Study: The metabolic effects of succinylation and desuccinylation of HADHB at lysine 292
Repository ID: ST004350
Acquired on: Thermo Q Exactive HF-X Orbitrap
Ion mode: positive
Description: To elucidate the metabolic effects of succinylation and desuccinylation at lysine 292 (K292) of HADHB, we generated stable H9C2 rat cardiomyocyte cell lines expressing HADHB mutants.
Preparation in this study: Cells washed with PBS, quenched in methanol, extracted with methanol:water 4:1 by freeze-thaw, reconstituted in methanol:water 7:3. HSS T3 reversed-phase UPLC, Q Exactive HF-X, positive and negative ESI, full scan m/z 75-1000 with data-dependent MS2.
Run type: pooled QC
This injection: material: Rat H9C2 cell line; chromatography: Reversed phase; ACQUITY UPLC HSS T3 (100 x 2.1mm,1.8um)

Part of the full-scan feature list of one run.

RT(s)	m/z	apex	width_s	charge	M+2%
131	504.2658	1.6e6	6	-	-
131	425.9997	1.2e6	5	-	-
131	97.0401	8.7e5	23	-	-
131	109.0764	8.1e5	12	-	-
131	102.6139	7.9e5	7	-	-
131	346.5446	2.3e6	5	-	-
131	291.2522	2.1e6	212	-	-
131	223.0209	1.8e6	7	-	-
131	108.0449	1.7e6	87	-	-
131	237.1232	1.5e6	7	-	-
131	300.6703	1.4e6	4	-	-
131	336.5134	1.3e6	4	-	-
131	282.1192	1.0e6	7	-	-
131	472.1570	1.0e6	4	-	-
131	102.1114	7.3e5	6	-	-
132	128.1433	3.4e6	69	-	-
132	114.0554	3.3e6	72	-	-
132	213.9826	1.0e6	25	-	-
132	149.0162	9.0e5	32	-	-
133	168.0636	2.0e6	10	-	-
133	255.8134	1.7e6	6	-	-
133	247.1143	1.4e6	6	-	-
133	89.0795	1.1e6	31	-	-
133	287.5843	9.8e5	7	-	-
133	201.0733	8.7e5	19	-	-
134	265.1701	3.9e6	4	-	-
134	146.0811	3.1e6	89	-	-
134	111.0442	3.1e6	9	-	-
134	113.1075	1.4e6	212	-	-
134	96.0446	1.3e6	16	-	-
134	98.9807	1.3e6	11	-	-
134	258.6623	1.2e6	5	-	-
134	419.3160	1.1e6	4	-	-
134	149.1123	8.3e6	5	-	-
134	147.0986	6.8e6	6	-	-
134	274.1750	1.8e6	8	-	-
134	95.0797	1.6e6	7	-	-
134	439.7171	1.5e6	4	-	-
134	297.0827	1.3e6	11	-	-
134	135.1003	1.1e6	10	-	-
134	134.0450	8.7e5	28	-	-
135	149.0785	8.4e6	7	-	-
135	137.1126	7.4e6	6	-	-
135	173.0789	7.0e6	10	-	-
135	419.2489	6.7e6	5	-	-
135	123.0970	6.5e6	6	-	-
135	174.0848	5.4e6	7	-	-
135	121.0840	5.4e6	7	-	-
135	145.0843	4.4e6	6	-	-
135	254.0920	4.2e6	7	-	-
135	146.0913	2.6e6	5	-	-
135	134.0904	2.6e6	7	-	-
135	118.0731	1.8e6	7	-	-
135	279.6854	1.8e6	5	-	-
135	119.0797	1.8e6	5	-	-
135	94.0734	1.6e6	5	-	-
135	164.1009	1.6e6	6	-	-
135	231.1038	1.5e6	4	-	-
135	162.1106	1.3e6	7	-	-
135	204.2267	1.3e6	21	-	-
135	84.0580	1.1e6	26	-	-
136	414.2193	9.7e6	4	1	-
136	89.5073	7.0e6	143	-	-
136	157.0835	6.5e6	8	-	-
136	229.1549	4.9e6	12	-	-
136	270.1355	3.9e6	5	2	-
136	409.1855	3.8e6	4	-	-
136	88.0399	3.8e6	93	-	-
136	233.6364	3.0e6	7	-	-
136	140.0020	2.9e6	84	-	-
136	190.0836	2.8e6	5	-	-
136	208.1161	2.2e6	6	-	-
136	120.0765	1.5e6	13	-	-
136	376.7047	1.4e6	4	-	-
136	146.0192	1.3e6	173	-	-
136	118.0604	1.3e6	8	-	-
136	144.0238	1.2e6	66	-	-
137	249.0605	3.1e6	7	-	-
137	133.0842	2.9e6	6	-	-
137	295.1650	2.4e6	5	-	-
137	290.5145	2.1e6	6	-	-
137	350.9553	1.6e6	5	-	-
137	139.4971	1.2e6	7	-	-
137	116.1074	1.2e6	7	-	-
137	81.0535	1.2e6	11	-	-
137	143.0732	6.8e6	6	-	-
137	130.0650	5.5e6	10	-	-
137	117.0577	5.0e6	5	-	-
137	142.0652	4.3e6	4	-	-
137	115.0543	3.0e6	7	-	-
137	160.0756	2.7e6	6	-	-
137	376.5510	2.6e6	4	3	-
137	217.4608	1.9e6	4	-	-
137	82.5376	1.8e6	83	-	-
137	150.0916	1.6e6	7	-	-
137	153.0408	1.3e6	18	-	-
137	82.0658	8.7e5	31	-	-
138	98.5125	8.5e6	142	-	-
138	81.5211	6.3e6	279	-	-
138	327.5113	2.6e6	13	-	-
138	350.7048	2.0e6	7	-	-
138	536.1648	1.9e6	13	-	-
139	130.4921	1.7e6	49	-	-
139	536.2978	1.6e6	4	-	-
139	152.0165	1.3e6	25	-	-
139	135.1171	9.5e5	3	-	-
140	484.7442	5.6e6	4	2	-
140	401.2515	3.9e6	6	-	-
140	187.0947	2.1e6	5	-	-
140	131.0533	1.8e6	140	-	-
140	217.0474	1.1e6	14	-	-
140	275.1101	1.1e6	3	-	-
140	124.0590	8.2e5	27	-	-
140	410.1059	6.5e6	7	1	-
140	529.2751	4.8e6	4	-	-
140	529.0255	3.8e6	4	2	-
140	201.0724	2.8e6	6	-	-
140	112.0762	2.6e6	10	-	-
140	94.1039	1.6e6	22	-	-
140	234.0797	1.3e6	7	-	-
140	162.0761	1.1e6	33	-	-
140	85.0847	9.4e5	26	-	-
140	98.9884	8.9e5	4	-	-
140	145.1222	7.9e5	13	-	-
141	567.2918	8.7e6	4	-	-
141	708.3555	8.0e6	5	2	-
141	708.1125	7.1e6	6	2	-
141	567.4876	4.0e6	4	-	-
141	142.0863	1.7e6	8	-	-
141	281.1141	1.6e6	6	-	-
141	233.0585	1.5e6	10	-	-
141	115.0700	1.3e6	41	-	-
141	218.9846	1.3e6	98	-	-
141	327.8447	1.2e6	8	-	-
141	137.0961	9.6e5	6	-	-
141	428.2396	8.3e5	5	-	-
142	84.0449	8.2e6	4	-	-
142	141.0102	5.3e6	6	-	-
142	244.0120	3.0e6	6	-	-
142	137.0153	2.8e6	4	-	-
142	143.0071	1.9e6	6	-	-
142	222.0290	1.9e6	5	-	-
142	260.1613	1.4e6	6	-	-
142	157.1222	1.2e6	17	-	-
142	263.1413	1.1e6	4	-	-
142	206.0402	1.1e6	94	-	-
142	113.0964	9.2e5	29	-	-
142	224.0920	9.1e5	13	-	-
143	91.0549	7.7e6	11	-	-
143	277.1049	4.6e6	5	-	-
143	272.1773	2.6e6	4	-	-
143	495.2155	2.2e6	6	-	-
143	241.0738	1.9e6	4	-	-
143	106.0657	1.3e6	10	-	-
143	111.0921	1.0e6	16	-	-
143	181.9929	9.8e5	27	-	-
143	173.9848	9.8e5	7	-	-
143	117.0743	9.7e5	27	-	-
143	150.0584	9.6e5	32	-	-
143	149.0307	9.1e5	7	-	-
143	178.0415	8.6e5	4	-	-
143	139.0123	8.3e5	5	-	-
143	102.1197	8.0e5	7	-	-
143	320.1673	4.2e6	5	2	-
143	564.2937	3.0e6	4	2	-
143	618.8118	2.2e6	4	-	-
143	561.2835	1.5e6	3	-	-
143	123.1169	1.1e6	30	-	-
143	251.0470	1.1e6	32	-	-
143	214.0895	1.0e6	7	-	-
144	261.1439	6.6e6	12	1	-
144	730.1666	1.5e6	6	-	-
144	113.0712	1.1e6	30	-	-
144	394.1341	1.1e6	7	-	-
145	84.0813	9.6e6	31	-	-
145	494.7137	4.3e6	6	-	-
145	293.1832	2.7e6	4	2	-
145	676.3319	2.6e6	3	-	-
145	651.0718	2.0e6	4	-	-
145	676.0871	1.6e6	4	-	-
145	494.9434	1.1e6	4	-	-
145	678.6031	1.0e6	5	-	-
145	191.0082	9.2e5	18	-	-
145	96.9224	7.2e5	32	-	-
146	175.0339	6.5e6	19	-	-
146	513.9377	3.8e6	4	3	-
146	676.5879	2.3e6	3	-	-
146	497.2753	2.2e6	4	2	-
146	362.6892	2.2e6	5	-	-
146	362.9410	1.2e6	3	-	-
146	124.0395	1.1e6	102	-	-
146	156.0767	1.1e6	26	-	-
146	238.6374	9.4e5	9	-	-
146	205.0089	7.4e5	21	-	-
146	348.9905	7.2e5	6	-	-
146	381.5261	3.3e6	5	3	-
146	174.0216	2.3e6	15	-	-
146	271.1571	1.8e6	5	3	-
146	343.5404	1.5e6	3	-	-
146	490.7626	1.3e6	4	-	-
146	347.1357	1.2e6	4	-	-
146	251.6652	9.8e5	3	-	-
146	83.0499	9.7e5	17	-	-
146	83.0861	9.3e5	32	-	-
146	365.2155	8.9e5	5	-	-
146	135.1170	7.7e5	20	-	-
146	111.5191	7.6e5	4	-	-
146	308.2791	7.5e5	20	-	-
146	134.0450	7.3e5	20	-	-
147	901.3918	4.8e6	5	1	-
147	284.6487	3.2e6	5	2	-
147	130.1592	2.9e6	9	-	-
147	451.2000	2.5e6	5	2	-
147	244.6576	2.5e6	5	-	-
147	350.2115	2.2e6	4	1	-
147	593.2660	1.5e6	5	-	-
147	197.1281	1.4e6	7	-	-
148	93.6023	5.3e6	17	-	-
148	266.8415	1.4e6	4	-	-
148	333.5466	1.2e6	5	-	-
148	435.2445	1.2e6	4	-	-
148	80.9485	1.0e6	66	-	-
148	144.0480	8.7e5	4	-	-
148	338.6977	8.5e5	4	-	-
148	244.1545	8.2e5	5	-	-
148	261.0875	7.7e5	13	-	-
148	148.1162	7.4e5	21	-	-
148	330.0087	7.4e5	14	-	-
148	89.0796	7.3e5	20	-	-
149	221.5766	7.0e6	6	2	-
149	295.0943	6.6e6	6	1	-
149	442.1462	5.9e6	6	1	-
149	231.1208	1.7e6	7	-	-
149	354.4594	1.2e6	4	-	-
149	789.4083	1.2e6	4	-	-
149	313.1052	1.1e6	4	-	-
149	611.1824	1.1e6	132	-	-
149	363.2160	1.1e6	4	-	-
149	419.3156	1.1e6	35	-	-
149	464.1294	9.8e5	5	-	-
149	148.0509	8.6e5	4	-	-
149	201.0887	8.4e5	63	-	-
149	255.2320	7.5e5	13	-	-
149	571.3027	2.7e6	7	-	-
149	241.1721	2.3e6	4	-	-
149	395.2076	2.0e6	4	-	-
149	307.6977	1.8e6	7	2	-
149	423.7289	1.5e6	4	-	-
149	327.1475	1.4e6	4	-	-
149	260.1515	1.3e6	4	-	-
149	158.0811	8.9e5	32	-	-
149	187.1442	8.2e5	11	-	-
149	192.0684	7.1e5	9	-	-
150	84.0450	7.0e6	15	-	-
150	132.0769	2.3e6	53	-	-
150	248.0950	1.7e6	7	-	-
150	275.1604	1.4e6	7	-	-
150	221.1292	1.2e6	4	-	-
151	288.1648	5.8e6	5	2	-
151	255.0899	2.7e6	7	-	-
151	336.6989	2.4e6	4	2	-
151	682.1083	1.1e6	7	-	-
151	313.1646	1.1e6	4	-	-
151	239.0901	9.9e5	69	-	-
151	135.1017	8.8e5	4	-	-
151	97.0290	7.1e5	17	-	-
152	217.1547	2.4e6	7	-	-
152	295.1728	1.8e6	4	-	-
152	370.2319	1.7e6	5	3	-
152	96.0449	1.1e6	189	-	-
152	681.8603	1.0e6	5	-	-
152	267.1340	9.3e5	4	-	-
152	498.2715	8.3e5	6	-	-
152	229.0992	7.2e5	4	-	-
152	245.1864	2.5e6	5	-	-
152	143.0341	2.2e6	26	-	-
152	337.6890	1.4e6	4	-	-
152	368.8659	1.1e6	6	3	-
152	659.3354	1.1e6	4	2	-
152	149.0961	8.8e5	24	-	-
153	365.2103	4.7e6	4	2	-
153	291.1463	2.8e6	4	-	-
153	295.1298	2.0e6	7	-	-
153	213.9826	1.1e6	95	-	-
153	323.6826	1.0e6	6	-	-
153	338.2196	9.4e5	5	-	-
153	786.1553	8.0e5	6	-	-
153	220.1002	7.6e5	11	-	-
153	416.2496	7.6e5	4	-	-
154	117.1023	3.4e6	314	-	-
154	407.2278	2.3e6	4	1	-
154	237.1233	2.3e6	4	-	-
154	299.6998	2.2e6	6	-	-
154	371.1005	8.2e5	17	-	-
155	348.0702	1.3e6	25	-	-
155	201.1102	1.1e6	12	-	-
155	390.2238	9.8e5	3	-	-
155	520.1399	9.2e5	65	-	-
155	354.2098	1.1e6	8	-	-
156	314.7051	3.2e6	6	2	-
156	491.2523	2.0e6	4	3	-
156	267.0429	1.4e6	9	-	-
156	330.8399	1.2e6	4	-	-
156	279.6844	1.1e6	4	-	-
156	263.1403	1.0e6	17	-	-
156	411.2274	1.0e6	11	3	-
156	375.2199	9.9e5	13	-	-
156	621.4427	9.0e5	5	-	-
156	375.0183	7.2e5	4	-	-
157	372.2193	1.5e6	6	2	-
157	518.6098	1.1e6	5	-	-
158	321.1308	3.5e6	5	-	-
158	373.9643	3.2e6	5	2	-
158	374.2176	1.8e6	3	-	-
158	510.2488	1.5e6	6	-	-
158	436.1447	1.3e6	10	-	-
158	504.2823	1.2e6	6	2	-
158	390.1705	9.6e5	4	-	-
158	322.1753	9.0e5	4	-	-
158	356.7027	8.8e5	4	-	-
158	215.0892	8.7e5	7	-	-
158	510.0508	1.2e6	5	-	-
158	152.9948	9.2e5	102	-	-
158	358.2029	9.0e5	4	-	-
158	98.0971	8.2e5	13	-	-
158	171.1133	7.1e5	6	-	-
159	120.0813	9.2e6	8	1	-
159	265.1554	2.5e6	5	-	-
159	406.1971	1.8e6	3	-	-
159	405.9476	1.7e6	3	-	-
159	213.1431	1.4e6	10	3	-
159	498.2829	1.3e6	6	3	-
159	513.7877	1.0e6	6	-	-
159	584.7944	9.1e5	3	-	-
159	510.4527	8.8e5	6	-	-
159	487.7660	8.1e5	3	-	-
159	229.1437	8.0e5	21	-	-
159	428.7469	7.5e5	3	-	-
159	510.6508	7.2e5	4	-	-
159	139.0865	7.1e5	12	-	-
160	237.1295	2.8e6	5	-	-
160	410.4807	1.7e6	4	-	-
160	201.1476	1.1e6	5	-	-
160	100.0399	1.0e6	81	-	-
160	204.0687	9.3e5	10	-	-
160	684.1977	8.2e5	11	-	-
161	402.7357	1.8e6	4	-	-
161	609.3052	1.1e6	4	-	-
161	319.2098	1.1e6	8	-	-
161	495.7370	9.0e5	4	-	-
161	153.0110	7.6e5	21	-	-
161	81.0535	7.5e5	14	-	-
161	84.0451	7.1e6	11	-	-
161	573.2784	6.5e6	5	2	-
161	268.8254	4.3e6	4	3	-
161	181.0840	3.0e6	5	-	-
161	409.2310	2.7e6	5	3	-
161	361.2127	2.4e6	5	3	-
161	760.7261	1.5e6	5	-	-
161	281.8417	1.4e6	3	-	-
161	119.0356	1.0e6	5	-	-
161	259.1117	8.3e5	13	-	-
161	209.1386	7.9e5	7	-	-
162	141.0913	3.4e6	11	-	-
162	568.3226	2.0e6	4	-	-
162	314.0917	9.1e5	3	-	-
162	111.5412	7.8e5	12	-	-
163	246.1702	5.8e6	8	1	-
163	623.4437	2.4e6	12	-	-
163	579.2978	2.1e6	6	-	-
163	712.2184	2.0e6	5	-	-
163	346.1971	1.9e6	5	-	-
163	448.2568	1.6e6	5	-	-
163	245.0996	1.4e6	5	-	-
163	130.1226	8.1e5	5	-	-
164	297.0845	7.8e6	6	-	-
164	469.9936	4.6e6	5	2	-
164	375.9945	3.6e6	4	-	-
164	261.6407	2.5e6	5	-	-
164	318.2020	2.1e6	4	-	-
164	712.3581	2.0e6	11	-	-
164	153.1389	1.8e6	6	-	-
164	712.0740	1.7e6	5	-	-
164	508.2931	1.6e6	4	3	-
164	376.3945	1.5e6	3	-	-
164	136.1122	1.4e6	17	-	-
164	285.2041	1.1e6	5	-	-
164	245.0771	1.0e6	80	-	-
164	223.1176	9.3e5	5	-	-
164	469.7423	4.6e6	5	2	-
164	623.1924	3.2e6	8	2	-
164	376.1940	3.1e6	4	-	-
164	221.1224	2.7e6	5	-	-
164	333.6684	2.5e6	6	-	-
164	623.5679	2.5e6	8	-	-
164	231.6384	1.8e6	6	-	-
164	343.2191	1.4e6	5	-	-
164	145.1333	1.3e6	182	-	-
164	159.1125	8.6e5	10	-	-
164	126.0332	7.2e5	26	-	-
